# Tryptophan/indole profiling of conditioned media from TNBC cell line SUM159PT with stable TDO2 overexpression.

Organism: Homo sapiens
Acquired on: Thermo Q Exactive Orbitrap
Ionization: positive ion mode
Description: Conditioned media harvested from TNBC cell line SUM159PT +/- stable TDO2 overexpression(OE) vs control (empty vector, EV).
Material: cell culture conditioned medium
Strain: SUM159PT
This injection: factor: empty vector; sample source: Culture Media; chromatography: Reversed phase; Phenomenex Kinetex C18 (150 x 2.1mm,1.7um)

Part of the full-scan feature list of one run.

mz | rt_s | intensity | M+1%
325.271 | 172 | 8.1e3 | -
364.342 | 172 | 7.8e3 | -
392.373 | 172 | 3.9e3 | -
347.315 | 172 | 2.8e3 | -
101.071 | 172 | 3.0e5 | -
80.948 | 172 | 8.7e4 | -
226.180 | 172 | 2.6e4 | 14
832.581 | 172 | 1.2e4 | -
354.336 | 172 | 1.0e4 | -
413.323 | 172 | 9.2e3 | -
457.349 | 172 | 8.5e3 | 28
408.308 | 172 | 8.3e3 | -
209.154 | 172 | 8.0e3 | -
408.368 | 172 | 6.6e3 | -
452.394 | 172 | 5.5e3 | -
376.318 | 172 | 5.3e3 | -
87.398 | 172 | 4.4e3 | -
336.326 | 172 | 4.3e3 | -
866.540 | 172 | 4.2e3 | -
198.185 | 172 | 4.2e3 | -
814.508 | 172 | 4.0e3 | -
191.143 | 172 | 3.3e3 | -
173.132 | 172 | 3.2e3 | -
744.587 | 172 | 2.7e3 | -
212.164 | 172 | 2.4e3 | -
86.950 | 172 | 2.4e3 | -
82.945 | 174 | 3.3e4 | -
798.540 | 174 | 2.7e3 | -
112.018 | 174 | 4.8e3 | -
140.082 | 175 | 5.5e3 | -
102.068 | 175 | 2.8e3 | -
408.308 | 176 | 5.1e3 | -
101.071 | 176 | 3.4e5 | 5
124.087 | 176 | 9.8e4 | -
84.064 | 176 | 6.6e4 | -
90.977 | 176 | 5.2e4 | -
69.045 | 176 | 3.0e4 | -
228.196 | 176 | 2.9e4 | 13
104.107 | 176 | 2.5e4 | -
244.190 | 176 | 1.8e4 | 13
84.057 | 176 | 1.2e4 | -
122.924 | 176 | 9.6e3 | -
86.096 | 176 | 7.5e3 | -
368.425 | 176 | 5.9e3 | -
106.950 | 176 | 3.9e3 | -
225.196 | 176 | 3.3e3 | -
87.398 | 176 | 3.0e3 | -
156.042 | 176 | 2.6e3 | -
105.038 | 176 | 2.6e3 | -
214.180 | 177 | 4.4e3 | -
769.557 | 177 | 3.8e3 | -
113.071 | 178 | 1.3e4 | -
81.045 | 180 | 7.5e4 | -
140.082 | 180 | 3.2e4 | -
99.055 | 180 | 2.5e4 | -
95.060 | 180 | 1.4e4 | -
111.020 | 180 | 1.1e4 | -
84.058 | 180 | 8.9e3 | -
71.060 | 180 | 8.8e3 | -
179.092 | 180 | 8.7e3 | -
110.071 | 180 | 4.5e3 | -
75.055 | 180 | 4.3e3 | -
87.092 | 180 | 3.0e3 | -
854.494 | 181 | 8.3e3 | -
281.164 | 181 | 7.8e3 | -
84.508 | 181 | 5.0e3 | -
87.398 | 181 | 3.7e3 | -
226.216 | 181 | 3.6e3 | -
81.617 | 181 | 3.4e3 | -
74.096 | 181 | 9.4e4 | -
163.001 | 182 | 3.8e3 | -
172.152 | 182 | 2.7e3 | -
69.045 | 183 | 3.5e4 | -
100.076 | 183 | 1.9e4 | -
102.091 | 183 | 1.7e4 | -
84.057 | 183 | 8.8e3 | -
833.585 | 183 | 5.7e3 | -
206.894 | 183 | 5.0e3 | -
443.334 | 183 | 2.6e3 | -
136.022 | 183 | 1.9e4 | 9
200.070 | 183 | 2.6e3 | -
187.126 | 183 | 2.6e3 | -
101.067 | 183 | 2.5e3 | -
114.091 | 184 | 6.0e3 | -
116.107 | 184 | 3.5e3 | -
81.045 | 184 | 7.4e4 | -
140.082 | 184 | 3.2e4 | -
99.055 | 184 | 2.0e4 | -
71.060 | 184 | 1.1e4 | -
179.093 | 184 | 8.8e3 | -
213.147 | 184 | 7.8e3 | -
84.058 | 184 | 6.8e3 | -
310.310 | 184 | 6.0e3 | 22
103.050 | 184 | 5.9e3 | -
98.071 | 184 | 3.8e3 | -
114.074 | 184 | 2.7e3 | -
87.398 | 184 | 2.4e3 | -
103.955 | 185 | 8.0e3 | -
83.064 | 185 | 5.1e3 | -
89.068 | 188 | 8.1e4 | -
102.128 | 188 | 5.4e4 | -
366.373 | 189 | 1.2e4 | 20
74.096 | 189 | 1.1e5 | -
82.945 | 189 | 6.0e4 | -
104.107 | 189 | 2.2e4 | -
240.121 | 189 | 4.0e3 | -
106.000 | 189 | 2.7e3 | -
105.042 | 190 | 4.7e5 | -
80.948 | 190 | 1.7e5 | -
124.087 | 190 | 1.2e5 | -
81.045 | 190 | 8.4e4 | -
90.977 | 190 | 7.3e4 | -
84.064 | 190 | 5.8e4 | 2
140.082 | 190 | 3.0e4 | -
99.055 | 190 | 2.9e4 | -
100.063 | 190 | 2.0e4 | -
74.060 | 190 | 1.8e4 | -
95.060 | 190 | 1.3e4 | -
71.060 | 190 | 1.1e4 | -
84.044 | 190 | 9.8e3 | -
125.071 | 190 | 7.9e3 | -
80.049 | 190 | 6.1e3 | -
110.071 | 190 | 4.6e3 | -
117.066 | 190 | 3.1e3 | -
104.024 | 190 | 3.0e3 | -
179.093 | 190 | 1.3e4 | -
152.082 | 190 | 4.1e3 | -
149.082 | 190 | 3.5e3 | -
89.068 | 193 | 6.1e4 | -
557.094 | 194 | 2.4e4 | 46
536.165 | 194 | 1.5e4 | 42
90.977 | 195 | 4.6e4 | -
900.476 | 195 | 3.0e3 | -
84.064 | 195 | 5.0e4 | -
89.068 | 196 | 7.4e4 | -
82.945 | 196 | 4.6e4 | -
84.064 | 196 | 3.9e4 | -
171.100 | 196 | 2.6e4 | -
194.154 | 196 | 1.2e4 | 14
250.177 | 196 | 9.4e3 | -
173.078 | 196 | 7.4e3 | -
284.294 | 196 | 6.7e3 | -
227.154 | 196 | 5.3e3 | -
181.014 | 196 | 5.1e3 | -
352.153 | 196 | 4.0e3 | -
212.164 | 196 | 3.9e3 | -
175.954 | 196 | 3.4e3 | -
268.263 | 196 | 3.4e3 | -
200.070 | 196 | 3.3e3 | -
198.149 | 196 | 2.9e3 | -
199.180 | 196 | 2.8e3 | -
429.318 | 196 | 2.7e3 | -
258.279 | 196 | 2.6e3 | -
740.519 | 196 | 2.6e3 | -
180.138 | 196 | 2.5e3 | -
833.650 | 196 | 2.4e3 | -
184.112 | 196 | 2.4e3 | -
310.310 | 198 | 2.7e4 | 20
254.247 | 198 | 4.8e3 | -
867.543 | 198 | 2.6e3 | -
101.071 | 198 | 2.8e5 | -
74.096 | 198 | 9.9e4 | 5
104.107 | 198 | 5.3e4 | -
102.128 | 198 | 4.9e4 | -
122.924 | 198 | 1.1e4 | -
79.990 | 198 | 9.6e3 | -
156.042 | 198 | 6.7e3 | -
98.919 | 198 | 5.8e3 | -
86.096 | 198 | 5.6e3 | -
311.126 | 198 | 4.3e3 | -
112.896 | 198 | 4.0e3 | -
274.873 | 198 | 3.2e3 | -
128.107 | 198 | 3.2e3 | -
112.087 | 198 | 3.1e3 | -
105.039 | 198 | 2.8e3 | -
81.045 | 200 | 8.5e4 | -
100.063 | 200 | 3.0e4 | -
99.055 | 200 | 2.7e4 | -
140.082 | 200 | 2.5e4 | -
85.040 | 200 | 2.5e4 | -
179.093 | 200 | 1.1e4 | -
71.060 | 200 | 9.6e3 | -
117.066 | 200 | 3.4e3 | -
68.050 | 200 | 2.7e3 | -
90.977 | 200 | 5.9e4 | -
74.096 | 201 | 5.5e4 | -
332.331 | 201 | 5.4e3 | -
840.524 | 201 | 5.0e3 | -
84.508 | 201 | 2.8e3 | -
880.505 | 201 | 2.6e3 | -
876.568 | 201 | 2.4e3 | -
780.551 | 201 | 2.4e3 | -
90.977 | 202 | 5.4e4 | -
336.326 | 203 | 4.0e3 | -
112.087 | 204 | 8.2e3 | -
769.557 | 204 | 2.9e3 | -
112.062 | 204 | 2.5e3 | -
124.087 | 204 | 1.0e5 | -
83.057 | 204 | 6.9e3 | -
758.566 | 204 | 3.8e3 | -
233.110 | 204 | 3.1e3 | -
84.508 | 204 | 2.8e3 | -
74.096 | 206 | 6.0e4 | -
80.948 | 207 | 1.6e5 | -
89.068 | 207 | 7.8e4 | -
90.977 | 207 | 7.7e4 | -
104.107 | 207 | 4.4e4 | -
69.045 | 207 | 3.5e4 | -
119.089 | 207 | 2.6e3 | -
124.087 | 209 | 1.0e5 | 8
90.977 | 209 | 8.8e4 | -
107.967 | 209 | 2.9e4 | -
130.159 | 209 | 4.8e3 | -
156.042 | 209 | 4.6e3 | -
106.950 | 209 | 4.4e3 | -
105.038 | 209 | 3.1e3 | -
136.112 | 209 | 2.9e3 | -
81.045 | 210 | 1.0e5 | -
140.082 | 210 | 3.6e4 | -
99.055 | 210 | 3.3e4 | -
100.063 | 210 | 2.9e4 | 8
98.071 | 210 | 9.1e3 | -
71.060 | 210 | 8.5e3 | -
125.071 | 210 | 7.8e3 | -
138.066 | 210 | 7.2e3 | -
166.097 | 210 | 6.9e3 | -
72.044 | 210 | 4.5e3 | -
149.082 | 210 | 3.2e3 | -
148.087 | 210 | 3.0e3 | -
75.055 | 210 | 2.8e3 | -
114.074 | 210 | 2.6e3 | -
109.076 | 210 | 2.6e3 | -
179.093 | 211 | 1.6e4 | -
83.058 | 211 | 6.6e3 | -
110.020 | 211 | 2.5e4 | -
239.118 | 211 | 1.7e4 | -
125.082 | 211 | 3.3e3 | -
794.567 | 211 | 2.7e3 | -
795.572 | 211 | 2.6e3 | -
155.154 | 211 | 2.4e3 | -
144.976 | 211 | 2.4e3 | -
772.524 | 211 | 2.4e3 | -
101.071 | 212 | 3.1e5 | -
89.068 | 212 | 8.6e4 | -
104.107 | 212 | 4.5e4 | -
84.057 | 212 | 8.2e3 | -
79.990 | 212 | 7.5e3 | -
240.232 | 212 | 4.1e3 | -
112.087 | 212 | 3.7e3 | -
141.102 | 212 | 3.4e3 | -
74.096 | 214 | 5.4e4 | -
230.248 | 215 | 6.0e3 | -
109.022 | 215 | 2.5e3 | -
768.553 | 215 | 3.8e3 | -
391.284 | 216 | 2.9e3 | -
413.266 | 216 | 2.5e3 | -
154.990 | 216 | 5.4e3 | -
213.141 | 216 | 3.9e3 | -
110.522 | 216 | 3.5e3 | -
236.162 | 216 | 2.6e3 | -
212.201 | 216 | 2.6e3 | -
140.082 | 217 | 1.7e4 | -
179.093 | 217 | 1.4e4 | -
393.297 | 217 | 2.4e3 | -
89.068 | 218 | 7.8e4 | -
179.933 | 218 | 6.4e3 | -
198.862 | 218 | 6.0e3 | -
833.584 | 218 | 4.6e3 | 47
104.107 | 219 | 3.2e4 | -
156.042 | 219 | 4.6e3 | -
290.847 | 219 | 2.9e3 | -
274.873 | 219 | 2.8e3 | -
102.128 | 220 | 8.0e4 | -
74.096 | 220 | 1.2e5 | -
90.977 | 220 | 1.1e5 | -
138.906 | 220 | 1.5e4 | -
196.865 | 220 | 7.8e3 | -
181.930 | 220 | 5.1e3 | -
140.903 | 221 | 9.3e3 | -
111.520 | 221 | 3.0e3 | -
110.522 | 221 | 2.6e3 | -
340.357 | 222 | 5.3e3 | -
366.373 | 222 | 3.9e3 | -
841.527 | 222 | 3.9e3 | -
790.535 | 222 | 3.8e3 | -
264.852 | 222 | 3.5e3 | -
174.014 | 222 | 3.3e3 | -
283.839 | 222 | 3.2e3 | -
308.816 | 222 | 2.9e3 | -
443.334 | 222 | 2.8e3 | -
102.128 | 222 | 2.6e5 | 10
80.948 | 222 | 2.1e5 | -
82.945 | 222 | 7.0e4 | -
121.974 | 222 | 5.1e4 | -
206.894 | 222 | 2.7e4 | -
756.551 | 222 | 2.2e4 | 44
208.891 | 222 | 1.7e4 | -
123.971 | 222 | 1.7e4 | -
165.925 | 222 | 1.6e4 | -
135.003 | 222 | 1.6e4 | -
342.868 | 222 | 1.1e4 | -
274.881 | 222 | 1.0e4 | -
276.878 | 222 | 1.0e4 | -
410.856 | 222 | 9.8e3 | -
185.115 | 222 | 9.4e3 | -
481.284 | 222 | 9.2e3 | -
344.865 | 222 | 7.8e3 | -
223.884 | 222 | 7.5e3 | -
850.553 | 222 | 7.4e3 | 43
412.853 | 222 | 6.6e3 | -
231.928 | 222 | 6.4e3 | -
316.848 | 222 | 6.1e3 | -
167.922 | 222 | 6.0e3 | -
876.568 | 222 | 5.7e3 | 43
200.949 | 222 | 5.6e3 | -
132.987 | 222 | 5.4e3 | -
190.902 | 222 | 5.3e3 | -
206.952 | 222 | 5.2e3 | -
476.328 | 222 | 5.2e3 | -
225.881 | 222 | 4.8e3 | -
830.494 | 222 | 4.7e3 | -
266.849 | 222 | 4.6e3 | -
281.843 | 222 | 4.4e3 | -
402.824 | 222 | 4.2e3 | -
766.536 | 222 | 4.0e3 | -
332.840 | 222 | 3.8e3 | -
306.819 | 222 | 3.6e3 | -
334.837 | 222 | 3.6e3 | -
293.868 | 222 | 2.8e3 | -
158.964 | 223 | 3.3e5 | -
74.096 | 223 | 3.1e5 | 4
216.922 | 223 | 2.0e5 | -
132.003 | 223 | 1.5e5 | 3
89.068 | 223 | 1.5e5 | 4
107.967 | 223 | 1.1e5 | -
242.925 | 223 | 9.4e4 | -
362.926 | 223 | 8.5e4 | -
294.939 | 223 | 8.3e4 | 5
243.941 | 223 | 8.1e4 | -
218.920 | 223 | 6.8e4 | -
148.993 | 223 | 5.4e4 | -
430.913 | 223 | 4.8e4 | -
352.897 | 223 | 4.2e4 | -
69.045 | 223 | 3.9e4 | -
175.954 | 223 | 3.6e4 | -
148.935 | 223 | 3.3e4 | -
284.910 | 223 | 3.2e4 | -
247.166 | 223 | 3.0e4 | -
420.884 | 223 | 2.7e4 | -
96.922 | 223 | 2.6e4 | -
103.955 | 223 | 2.6e4 | -
118.123 | 223 | 2.3e4 | -
498.901 | 223 | 2.0e4 | -
147.984 | 223 | 1.9e4 | -
233.913 | 223 | 1.8e4 | -
88.076 | 223 | 1.7e4 | -
88.112 | 223 | 1.7e4 | -
184.889 | 223 | 1.7e4 | -
234.894 | 223 | 1.3e4 | -
301.900 | 223 | 1.3e4 | -
488.872 | 223 | 1.2e4 | -
369.887 | 223 | 1.2e4 | -
354.894 | 223 | 1.2e4 | -
270.977 | 223 | 1.1e4 | -
150.932 | 223 | 1.0e4 | -
854.492 | 223 | 9.7e3 | -
286.906 | 223 | 9.7e3 | -
252.876 | 223 | 9.3e3 | -
88.068 | 223 | 8.4e3 | -
98.919 | 223 | 8.2e3 | -
228.955 | 223 | 8.1e3 | -
87.055 | 223 | 7.9e3 | -
437.875 | 223 | 7.7e3 | -
122.096 | 223 | 7.2e3 | -
194.117 | 223 | 6.1e3 | -
150.128 | 223 | 5.8e3 | -
189.962 | 223 | 5.5e3 | -
65.019 | 223 | 5.3e3 | -
145.979 | 223 | 5.2e3 | -
258.889 | 223 | 5.2e3 | -
824.537 | 223 | 5.1e3 | -
112.896 | 223 | 4.8e3 | -
876.476 | 223 | 4.8e3 | -
900.475 | 223 | 4.7e3 | -
164.128 | 223 | 4.1e3 | -
224.865 | 223 | 4.1e3 | -
303.897 | 223 | 4.0e3 | -
116.107 | 223 | 3.9e3 | -
111.092 | 223 | 3.8e3 | -
147.977 | 223 | 3.5e3 | -
165.113 | 223 | 3.4e3 | -
145.170 | 223 | 4.9e5 | -
90.977 | 223 | 4.8e5 | -
100.112 | 223 | 2.2e5 | -
117.138 | 223 | 1.0e5 | -
93.602 | 223 | 5.4e4 | -
106.950 | 223 | 2.7e4 | -
171.185 | 223 | 2.2e4 | -
128.143 | 223 | 2.2e4 | -
86.096 | 223 | 8.9e3 | -
